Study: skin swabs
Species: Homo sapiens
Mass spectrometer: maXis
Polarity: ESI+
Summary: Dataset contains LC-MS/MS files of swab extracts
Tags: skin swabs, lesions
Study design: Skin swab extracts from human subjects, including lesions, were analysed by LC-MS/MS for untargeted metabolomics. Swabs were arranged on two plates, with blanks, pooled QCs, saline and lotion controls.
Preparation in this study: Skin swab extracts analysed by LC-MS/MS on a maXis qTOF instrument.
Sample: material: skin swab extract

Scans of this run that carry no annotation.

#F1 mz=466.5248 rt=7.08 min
214.2505,100
271.1641,99
209.0314,87
337.0952,85
266.0388,79
447.3054,79
129.0947,77
301.2739,75
221.1385,74
301.0575,70
298.0780,69
366.3227,68
147.1009,66
407.3021,66

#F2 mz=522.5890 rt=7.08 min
522.5967,100
103.0783,4
298.3447,3
270.3269,3
259.2241,2
228.1209,2
301.1668,2
111.1207,2
145.1342,2
194.1261,2
283.1721,2
307.2227,2
301.2781,2
319.1390,2

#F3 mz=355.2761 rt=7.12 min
355.2799,100
331.3023,25
338.3373,13
314.2970,8
332.3058,6
251.2865,4
295.2765,4
139.1118,4
196.8591,3
99.0617,3
150.1006,3
179.1245,3
221.2238,3
103.0739,3

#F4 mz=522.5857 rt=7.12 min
298.3478,100
481.3709,64
130.0888,57
103.0431,55
185.1963,50
191.1278,48
316.2251,47
271.3186,47
268.3137,44
105.0922,42
480.3446,42
243.1693,42
134.0916,41
285.2780,41

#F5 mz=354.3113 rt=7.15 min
331.3079,100
147.0905,33
228.1209,30
332.3045,29
313.2867,25
111.0595,22
145.1020,21
184.9873,20
165.0956,20
83.0837,19
295.2733,19
118.0707,18
153.1104,17
278.1456,17

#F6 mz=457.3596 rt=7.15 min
411.3611,100
457.3646,88
439.3577,66
171.1175,52
412.3608,47
440.3593,34
215.1821,28
219.1674,26
233.1883,24
231.2072,24
161.1286,23
261.2222,22
175.0966,21
439.3970,21

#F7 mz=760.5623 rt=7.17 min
133.0862,100
547.3254,82
177.1128,80
757.5330,40
758.4855,37
756.5103,28
309.1867,22
757.4069,22
595.3813,20
221.1340,20
758.0163,20
87.0836,19
131.0679,19
737.3082,19

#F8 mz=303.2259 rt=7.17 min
303.2294,100
257.2292,86
123.1157,60
107.0824,38
201.1717,37
259.2432,30
109.1068,30
285.2132,28
229.1917,21
137.1304,20
269.2732,20
202.1712,20
162.1641,19
179.1108,18

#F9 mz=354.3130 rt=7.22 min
331.3029,100
314.2983,31
332.3012,24
313.2935,18
333.3042,18
153.1642,17
161.1329,16
174.0976,16
311.2804,15
144.0817,13
162.1349,13
276.0588,13
102.0442,12
117.0756,12

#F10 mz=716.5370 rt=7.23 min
716.5439,100
713.9875,36
608.3476,21
228.1176,20
229.2155,20
589.4223,18
677.4254,18
503.3092,18
714.5368,16
274.2429,15
336.2259,15
227.2313,15
343.2077,15
309.1290,15

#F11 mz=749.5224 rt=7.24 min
497.3545,100
746.5592,55
747.5652,46
538.3871,41
691.3782,40
315.1720,39
309.2672,38
177.1072,35
217.1577,32
747.5046,32
243.1694,31
747.4452,31
498.3508,30
260.2380,28

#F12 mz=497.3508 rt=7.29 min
283.1762,100
497.3574,65
133.0852,27
479.3946,15
284.1773,13
239.1468,8
480.3943,8
177.1130,6
260.2551,5
193.1118,4
494.5537,4
345.2233,4
195.1233,4
251.1459,4

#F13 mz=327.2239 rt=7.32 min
267.2026,100
325.3340,92
325.2119,63
259.2387,34
173.1112,28

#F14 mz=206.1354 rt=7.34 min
206.1378,100
188.1311,20
102.0539,5
170.1166,4
188.1641,3
189.0903,2
170.0335,1

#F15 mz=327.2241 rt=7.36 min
124.0889,100
307.0994,88
228.1217,81
149.1330,79
259.2420,77
163.1705,75
125.9889,71
227.2565,55
109.0986,30
188.1381,24

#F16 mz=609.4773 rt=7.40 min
259.2434,100
305.2484,42
260.2449,19
287.2395,11
306.2511,11
269.2221,5
177.1673,5
203.1799,4
135.1122,4
163.1467,4
181.1264,4
346.2670,3
253.1627,2
231.1611,2

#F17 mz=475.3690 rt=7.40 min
439.3606,100
457.3627,82
215.1799,36
203.1791,31
235.1671,31
421.3540,30
455.3679,30
201.1662,29
221.1586,29
292.0826,29
233.1915,26
473.2949,24
127.1166,24
177.1657,24

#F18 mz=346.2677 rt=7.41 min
305.2441,100
259.2411,51
306.2541,29
151.0967,16
260.2472,16
287.2332,15
346.2716,12
269.2270,12
177.1610,11
135.1161,10
175.1501,8
107.0857,7
189.1700,7
163.1484,6

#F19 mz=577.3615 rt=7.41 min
577.3701,100
575.3738,5
213.2228,4
175.1322,3
247.1530,3
444.7828,3
177.1131,3
371.6953,3
259.1134,2
326.3721,2
393.3098,2
244.1611,2
512.3220,2
215.0857,2

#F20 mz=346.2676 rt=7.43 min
305.2491,100
259.2406,42
306.2505,29
260.2448,10
189.1651,8
95.0852,7
269.2281,6
287.2358,5
109.1008,4
327.2258,4
177.1609,3
203.1762,3
164.1498,3
307.2523,3

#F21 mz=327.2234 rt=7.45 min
325.2804,100
286.3154,62
284.2917,60
228.0958,55
197.1339,54
151.1484,53
308.2897,53
227.2102,35
189.1594,17
306.7404,14
321.1095,14

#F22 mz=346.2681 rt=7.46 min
305.2489,100
259.2431,54
306.2527,30
346.2702,14
189.1665,10
260.2439,9
177.1639,9
287.2372,7
203.1778,6
135.1144,4
95.0857,3
307.2486,3
163.1481,3
269.2371,3

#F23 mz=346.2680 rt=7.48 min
305.2471,100
259.2399,27
306.2512,23
163.1508,12
189.1579,11
177.1593,11
260.2491,8
287.2320,7
151.1520,7
227.1743,6
229.1611,6
167.1107,6
269.2206,6
96.0904,5

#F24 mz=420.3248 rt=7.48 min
171.1384,100
418.2992,40
403.3000,24
165.1667,20
109.0997,16
228.1209,15
177.1129,14
172.1390,13
361.1667,12
361.3250,12
249.1101,10
270.2414,9
404.3020,9
175.0958,8

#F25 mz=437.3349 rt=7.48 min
235.2352,100
391.3361,96
299.1925,94
203.1898,91
161.1317,84
202.1658,83
148.1268,75
294.9571,73
177.1663,70
105.0721,67
201.1621,67
215.1849,66
204.1794,62
395.2911,62

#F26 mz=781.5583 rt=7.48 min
779.5538,100
477.3412,44
777.5171,23
778.4895,19
780.0205,18
781.5609,18
778.5410,18
343.1983,15
353.2021,15
759.3465,15
214.8945,14
777.8989,14
189.1532,14
433.3436,14

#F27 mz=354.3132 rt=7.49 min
354.3159,100
331.2995,42
313.2892,24
295.2867,15
332.2997,15
113.0796,14
314.3004,13
228.1169,12
99.0632,11
298.0267,8
87.0687,8
129.0748,7
101.0392,7
95.0205,7

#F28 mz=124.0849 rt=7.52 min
124.0871,100
123.0926,11
124.1128,8
124.0413,5

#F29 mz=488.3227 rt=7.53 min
445.2199,100
115.0746,96
103.0805,92
229.2161,85
427.3256,76
134.0898,71
449.0983,70
301.2766,69
85.0994,65
219.1443,65
88.9487,62
321.1444,61
243.2404,60
347.1912,58

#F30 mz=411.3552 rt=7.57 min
411.3593,100
203.1773,36
254.1895,30
173.1343,29
149.1361,27
207.1701,27
267.1838,24
297.2610,23
199.1447,22
261.2150,22
191.1801,21
222.1788,20
232.2141,19
243.2116,19

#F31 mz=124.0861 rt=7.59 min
124.0889,100
123.1188,16
124.0390,14
123.0876,10

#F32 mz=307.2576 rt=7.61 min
261.2585,100
271.2430,59
97.1046,58
189.1644,46
159.1185,46
95.0852,44
110.1032,40
109.1012,38
151.1478,32
233.1980,32
289.2558,32
201.1633,31
121.1005,30
165.1668,30

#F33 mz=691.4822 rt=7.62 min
228.1223,100
689.4800,21
689.4520,20
552.2110,18
229.1161,16
688.5526,16
147.1000,15
444.3026,15
453.3080,14
613.4117,13
486.1880,13
248.1190,12
269.1505,12
569.3423,11

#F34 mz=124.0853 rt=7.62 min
124.0892,100
86.9478,10

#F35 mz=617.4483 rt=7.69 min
373.3173,100
602.5526,87
374.3159,82
355.3024,80
601.5679,60
123.1160,51
599.8782,45
540.0036,41
169.0749,41
338.3419,38
579.6706,34
246.1804,32
395.3126,32
221.0774,32

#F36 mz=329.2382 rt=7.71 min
105.0459,100
281.9322,64
254.2068,63
217.8866,53
175.0987,40
309.2726,22
149.1978,16
265.7365,16
113.8779,10

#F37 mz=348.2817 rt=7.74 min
307.2637,100
209.1494,31
348.2867,30
107.0854,26
272.2441,26
261.2498,25
262.2769,25
333.2643,22
303.1715,22
271.2393,19
169.1985,16
233.1977,15
205.1973,14
255.1318,13

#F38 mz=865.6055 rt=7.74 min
863.6078,100
862.5723,59
747.7462,56
447.3170,46
811.3506,45
403.9922,45
861.6649,41
580.2490,40
864.1021,37
285.1704,35
228.1249,34
406.3368,34
620.0042,33
174.1344,32

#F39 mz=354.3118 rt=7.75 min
331.3036,100
313.2891,74
99.0615,36
298.2673,26
332.3037,22
161.1032,20
113.0781,18
244.2384,17
143.0901,15
292.0407,14
101.0423,14
314.2950,14
213.1408,13
244.2130,13

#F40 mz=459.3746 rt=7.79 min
441.3728,100
143.1088,98
459.3752,74
423.3700,63
442.3764,45
177.1628,45
201.1664,32
215.1759,31
203.1806,30
125.0992,24
457.3802,22
127.1176,21
177.1144,21
191.1862,21

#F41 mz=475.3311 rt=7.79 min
475.3379,100
441.3794,17
89.0657,10
107.0831,10
215.1734,9
228.1229,9
109.0986,9
408.9902,9
203.0891,9
473.3363,9
143.1096,8
246.1758,8
277.2115,8
117.0922,8

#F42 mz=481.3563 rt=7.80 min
481.3595,100
123.0885,16
213.1647,16
249.1634,16
229.2099,15
97.0625,15
219.1733,15
207.0131,15
191.0359,14
421.3211,14
422.0015,14
396.0894,13
235.1606,13
327.2704,12

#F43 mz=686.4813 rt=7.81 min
228.1211,100
133.0831,33
229.1213,27
683.9473,27
243.1759,26
684.4526,25
413.3057,21
212.1628,19
671.6248,18
171.0113,17
205.0144,16
317.3041,16
295.3076,16
353.2797,15

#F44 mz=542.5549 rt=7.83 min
228.1189,100
204.1688,79
101.0979,78
233.1419,78
539.3553,73
434.2480,62
442.3250,61
507.9461,61
498.3629,60
503.4987,60
291.2540,57
290.2884,55
325.2164,54
535.3715,54

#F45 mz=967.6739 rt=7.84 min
228.1265,100
133.0858,67
649.2189,59
158.9831,51
484.3857,48
372.7173,47
821.9919,45
921.9977,42
461.2981,41
685.4639,41
177.1105,40
962.9463,38
283.9566,37
647.4238,35

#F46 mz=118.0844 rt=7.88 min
118.0864,100
100.0399,15

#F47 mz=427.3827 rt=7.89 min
191.1784,100
175.1459,94
228.1214,92
205.1900,82
371.3200,76
299.2156,74
149.1314,73
409.3876,73
203.1275,69
190.1673,64
107.0853,63
407.2919,63
128.9658,59
243.2151,58

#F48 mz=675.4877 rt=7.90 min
175.1435,100
654.0982,97
103.0761,91
173.1150,87
306.2820,78
507.2792,72
159.1389,67
218.0501,64
259.2414,61
228.1164,59
461.2787,59
101.0693,53
494.2307,52
343.2255,51

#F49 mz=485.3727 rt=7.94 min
335.2712,100
158.9451,85
99.0474,69
482.2807,62
330.3004,56
479.3871,50
333.2729,47
295.2270,44
207.0673,39
424.3808,37
421.2525,34
228.1181,31
371.2359,28
408.7824,25

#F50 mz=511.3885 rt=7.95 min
261.2209,100
319.2658,61
262.2277,29
228.1329,29
320.2690,18
96.0916,17
257.1874,17
190.9228,15
239.0047,14
163.1093,14
127.1460,13
182.9079,13
378.3002,13
193.1299,13

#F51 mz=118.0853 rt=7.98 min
118.0870,100
100.3319,4

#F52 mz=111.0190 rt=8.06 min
88.0050,100
100.0138,54

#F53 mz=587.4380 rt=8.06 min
585.3921,100
101.0663,87
113.0737,86
480.0044,86
213.1092,80
224.1629,79
417.9710,77
545.8601,73
481.7212,72
161.1205,71
343.2253,71
284.2422,67
563.2577,67
301.2142,63

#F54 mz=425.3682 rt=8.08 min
407.3662,100
149.1306,72
313.2629,67
191.1832,66
161.1327,61
231.1740,58
273.2230,58
408.3745,54
205.2187,54
113.0988,53
97.0929,47
171.1276,47
271.2053,45
245.1838,43

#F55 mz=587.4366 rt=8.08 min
423.3178,100
221.1371,93
585.4402,91
417.2401,73
117.0978,69
585.6136,68
115.0742,66
308.7285,64
216.1269,61
387.2439,60
193.1557,59
211.0742,57
352.3547,56
585.3840,56

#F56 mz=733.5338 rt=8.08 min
733.5405,100
117.0949,14
173.1587,9
128.0482,7
254.1081,7
590.8902,7
624.8974,7
731.5278,7
390.2952,7
453.8601,6
175.1355,6
636.8997,6
233.1689,5
348.2860,5

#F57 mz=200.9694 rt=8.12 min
182.9606,100
183.9638,50
190.9911,35
199.1182,13

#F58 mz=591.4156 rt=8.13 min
591.4227,100
588.4460,3
197.1181,2
505.3143,2
589.4517,2
101.0511,2
140.0687,1
215.1396,1
589.3688,1
191.1438,1
251.2372,1
273.1772,1
103.0775,1
176.0691,1

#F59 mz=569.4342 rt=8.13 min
566.6163,100
319.2635,77
567.6428,70
261.2222,59
569.4418,42
175.1351,29
193.1185,28
356.8232,19
171.1414,19
167.1152,19
430.6680,18
262.2213,18
193.1466,17
511.7306,17

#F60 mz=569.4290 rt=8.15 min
261.2237,100
319.2615,68
569.4346,44
566.6256,39
377.3064,26
320.2677,17
567.6208,11
115.0773,10
128.1525,10
550.4659,10
135.0837,9
291.2390,9
529.0762,9
117.0965,8

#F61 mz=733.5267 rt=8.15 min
730.9726,100
562.8867,66
731.5236,66
175.1327,54
233.1050,52
531.4850,51
731.4547,51
173.1220,48
643.8834,43
708.4426,41
342.2825,40
101.0964,38
714.4525,37
730.5986,37

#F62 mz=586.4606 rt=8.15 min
261.2199,100
262.2289,53
586.4662,43
319.2648,42
569.4329,42
175.1134,34
271.2668,34
504.6813,33
262.0559,29
350.2357,27
229.0804,27
506.8551,27
584.5745,26
329.2498,25

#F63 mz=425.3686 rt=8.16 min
423.3562,100
177.1661,93
163.1526,57
301.2509,50
290.2636,41
170.1545,39
343.2990,39
140.0691,39
369.2577,38
137.1319,35
385.2363,35
90.9741,31
133.0148,31
187.1499,31

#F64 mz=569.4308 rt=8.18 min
261.2234,100
319.2623,79
566.6213,38
193.1231,32
567.6473,22
127.1471,17
262.2225,15
175.1349,12
87.0823,11
567.3917,10
377.3011,9
117.0901,8
251.1602,8
171.1173,8

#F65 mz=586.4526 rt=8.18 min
261.2209,100
228.1233,53
569.4471,35
262.2282,34
159.1225,28
127.1532,25
199.9789,23
337.2474,21
584.3290,21
511.4874,19
584.3698,19
504.3342,19
384.3521,18
570.7830,18

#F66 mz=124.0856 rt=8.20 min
124.0858,100
123.0917,11
124.0436,6
124.3794,2
124.2042,2

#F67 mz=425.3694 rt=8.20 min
219.1772,100
203.1799,94
217.1938,87
231.1713,78
149.1362,71
258.1934,59
299.2795,55
245.1947,55
407.3713,53
109.1097,52
247.2351,52
257.1820,52
282.2979,52
205.1921,51

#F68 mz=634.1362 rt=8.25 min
285.0154,100
632.4048,100
357.0639,98
632.3667,96
101.0627,90
302.8348,84
631.3834,81
402.2769,80
456.9845,76
209.0347,73
302.3027,73
549.8828,71
503.3177,69
288.2704,69

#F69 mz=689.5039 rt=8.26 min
505.3248,100
686.4766,97
81.0238,94
291.2174,91
117.0919,89
521.3828,87
215.1573,87
380.9922,84
484.1749,79
297.0792,77
219.0975,77
686.5607,77
687.4978,73
244.9185,71

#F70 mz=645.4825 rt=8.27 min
645.4895,100
193.1223,6
643.5749,5
228.1176,5
315.1964,4
392.3089,4
256.8297,4
97.0675,4
230.1218,4
270.9585,4
229.1340,4
313.2119,3
641.9188,3
319.1723,3

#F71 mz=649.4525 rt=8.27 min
646.4857,100
647.4915,51
353.2578,22
148.9352,19
460.2098,19
135.0795,18
387.2449,17
497.2988,17
503.3258,17
563.3636,17
125.1303,17
587.5390,16
203.1799,15
251.0729,14

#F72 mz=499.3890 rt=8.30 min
228.1175,100
439.3688,95
383.2021,83
107.9705,69
327.0916,67
295.1015,66
419.3924,64
475.3999,64
349.9980,59
446.2899,50
497.3621,41
459.3298,40
496.2215,35
457.3282,31

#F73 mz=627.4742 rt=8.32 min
261.2199,100
319.2649,33
228.1190,19
262.2266,14
377.3231,13
371.1099,11
193.1224,10
273.2292,10
101.0629,9
359.3001,9
257.1922,9
355.0628,8
117.0910,8
625.0776,8

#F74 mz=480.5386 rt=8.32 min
421.3494,100
434.7822,55
364.2615,54
353.2467,52
478.4981,48
229.2760,47
419.2279,45
330.0883,45
347.2048,44
443.3192,42
467.3104,40
221.1641,40
300.3427,40
333.1692,39

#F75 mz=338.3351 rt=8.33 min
164.8757,100
272.8689,73
278.9583,71
83.0842,62
222.9158,59
291.0780,59
226.2191,58
304.3081,54
296.3275,49
144.0456,21
269.9557,21
207.7594,20

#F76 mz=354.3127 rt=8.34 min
331.3029,100
332.3034,53
313.2930,28
149.1052,18
147.0901,17
100.0665,17
312.1947,16
77.0067,15
310.3468,15
101.0425,14
80.9496,14
143.0891,13
315.9153,13
313.2485,11

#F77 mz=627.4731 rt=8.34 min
261.2202,100
319.2614,42
262.2250,33
135.0807,15
320.2715,14
371.0989,12
177.1280,8
367.2618,8
310.2117,8
625.9070,7
263.2257,6
355.0756,6
526.2719,6
309.2149,6

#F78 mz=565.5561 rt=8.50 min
310.3091,100
282.2787,71
299.3056,16
283.2828,16
311.3148,15
281.2964,10
327.3382,10
309.3256,9
328.3419,6
228.1234,5
300.3105,4
563.6241,3
562.6151,3
80.9474,3

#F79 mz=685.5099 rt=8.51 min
261.2219,100
319.2635,61
262.2273,42
117.0946,29
193.1217,24
177.1284,14
175.1339,14
135.0801,12
377.3041,11
378.3096,11
173.1072,10
228.1152,10
336.1384,10
147.1667,9

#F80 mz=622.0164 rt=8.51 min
619.4830,100
620.4996,63
540.0049,59
393.9672,51
619.4184,36
339.2480,29
439.2907,28
476.0171,26
157.1183,24
227.9630,23
620.4427,22
224.9333,22
557.9977,21
201.1659,21

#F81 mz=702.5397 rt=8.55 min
261.2194,100
659.4410,29
177.1267,18
699.4780,15
700.5568,12
370.1280,10
316.2030,10
700.9580,10
685.5234,9
698.4651,9
159.1225,9
309.2185,9
175.1427,8
425.3280,8

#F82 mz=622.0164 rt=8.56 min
622.0252,100
619.4902,23
620.5042,22
228.1213,18
620.4074,12
475.9925,12
251.1893,11
494.3319,10
224.1619,10
558.0217,10
339.2566,9
212.9142,8
99.0800,7
395.2316,7

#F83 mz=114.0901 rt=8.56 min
114.0905,100
95.0414,21

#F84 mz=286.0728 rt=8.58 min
228.1204,100
286.0699,30
229.1217,28
222.9890,22
263.8938,21
239.1580,21
227.0946,18
245.8792,13
160.9911,5
181.9410,5

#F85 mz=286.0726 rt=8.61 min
228.1220,100
143.9583,17
251.1560,17
284.3114,16
261.9043,14
167.1010,13
243.8884,9
226.2487,3

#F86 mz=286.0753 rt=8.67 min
228.1203,100
107.9688,20
96.9559,14
284.2979,13
284.3329,13
220.8775,12
168.8163,4
142.1685,4
168.0182,4

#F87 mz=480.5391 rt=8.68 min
228.1232,100
220.0769,57
312.9031,57
254.8241,55
477.4136,55
184.8867,54
461.3699,51
228.2583,46
420.9505,46
257.3119,45
360.3143,44
258.2041,40
98.9874,39
270.1610,38

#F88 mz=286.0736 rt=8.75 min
228.1214,100
239.0143,17
284.3128,15
229.1309,11
250.0346,11
269.1507,10
286.0764,9
212.1175,3
228.8664,3

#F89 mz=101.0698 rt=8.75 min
101.0704,100
74.9429,18

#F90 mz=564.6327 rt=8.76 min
228.1256,100
327.3354,84
562.6289,84
282.2778,75
283.2841,54
310.2976,49
562.5944,40
308.2747,38
177.1670,36
282.3084,35
231.0683,33
229.1141,33
363.9775,30
123.0543,29

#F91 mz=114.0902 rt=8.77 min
114.0909,100
97.0669,4
